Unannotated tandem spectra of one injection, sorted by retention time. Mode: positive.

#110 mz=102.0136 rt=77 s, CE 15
Big peaks: 97.9650	94.9865	92.0172	85.0162	77.8941	74.8876	71.0355	68.9859	68.0783	58.9943	51.0539
Mid-size peaks: 93.9219	65.0542

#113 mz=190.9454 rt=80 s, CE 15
Big peaks: 152.9003	146.9548	135.0440	131.0885	122.9704	122.9504	121.0272	116.9694	105.0714	104.9589	83.9425
Mid-size peaks: 175.1343	174.8520	171.1505	167.0777	165.0391	140.9795	140.9602	120.0555	110.0850	107.0509	103.9853

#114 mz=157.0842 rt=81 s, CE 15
Big peaks: 155.0719	146.9734	144.0814	120.0218	116.9762	91.0541
Mid-size peaks: 114.9464

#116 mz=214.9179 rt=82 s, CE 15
Big peaks: 203.8090	163.8755	152.1659	136.9303	132.1552	119.0854	118.9227
Mid-size peaks: 210.2599	196.9759	195.0694	186.7738	186.1031	180.9330	179.9187	174.0536	158.8186	156.9583	156.1591	155.9639	152.0682	134.9577	124.9643	122.8747	121.9476	121.1257	118.9176	112.9658	109.0981	106.9182	104.9582	96.9270	77.9594	73.0508	63.0076	61.0708	59.0383

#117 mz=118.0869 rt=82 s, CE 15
Big peaks: 118.0856
Mid-size peaks: 115.0533	94.1651	94.0104	71.1259	69.8728

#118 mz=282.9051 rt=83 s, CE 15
Big peaks: 242.9515	232.8971	224.0945	204.8939	201.0469	178.9288	176.9113	174.8764	162.9004	128.8957	114.9627	89.0593
Mid-size peaks: 266.9900	265.1960	248.9243	246.9550	240.8317	230.2551	226.9282	220.8580	219.0977	218.9832	212.9034	206.0160	196.9485	196.9330	187.9293	178.8349	172.8849	172.0219	165.0131	160.9195	158.8708	140.9696	137.1041	97.9889

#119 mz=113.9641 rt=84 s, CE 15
Big peaks: 60.9572

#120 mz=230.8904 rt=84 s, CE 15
Big peaks: 190.9437	172.9349	162.9484	152.9052	140.9176	128.9450	116.9478
Mid-size peaks: 216.9405	214.9222	214.9150	198.9326	193.9261	192.9479	192.8660	176.0024	172.8678	168.9301	168.9220	166.9201	162.9534	160.8640	155.0905	150.9148	148.9180	141.9002	141.0685	132.9064	124.9389	120.0832	118.9221	116.9438	112.9228	112.1068	100.9478	96.9275	84.9572

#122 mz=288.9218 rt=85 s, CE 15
Big peaks: 282.2303	276.0583	272.7612	271.1523	270.9832	266.9898	266.0861	252.8259	249.0499	248.9191	238.8540	227.8913	212.0511	206.1948	206.0128	201.1553	183.1010	178.9051	169.9006	164.9644	164.8736	162.9088	161.9517	161.8688	156.8897	141.1298	138.0615	136.1142	134.9601	132.0335	118.9348	114.9378	111.8916	90.9793	84.9610	65.9032

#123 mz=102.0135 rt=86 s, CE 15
Big peaks: 76.5679	72.1656	70.4011	70.3887	67.7145	54.3300

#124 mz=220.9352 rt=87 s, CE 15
Big peaks: 179.9865	165.9131	160.9594	145.9177	138.9624
Mid-size peaks: 205.1355	204.9464	192.0832	186.9090	182.9663	176.9559	172.9375	165.9886	165.0743	163.0272	162.9473	157.0075	150.9252	148.9627	148.9089	145.9098	144.0674	143.0720	142.0669	140.9597	134.9161	122.9770	122.0049	120.9536	120.0601	119.9709	116.9695	116.9222	93.0704	88.9768	60.9853

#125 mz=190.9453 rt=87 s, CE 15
Big peaks: 179.0359	150.0835	135.0448	134.8913	132.9179	122.9683	120.9695	118.0475	116.9316	110.0929	110.0117	104.9570	100.9325	91.0541	80.0587
Mid-size peaks: 184.2336	156.8924	154.9780	152.0673	151.0284	150.0438	136.0897	134.9521	132.9736	128.9427	122.9474	120.9358	64.9359

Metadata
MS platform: Waters SYNAPT G2-S
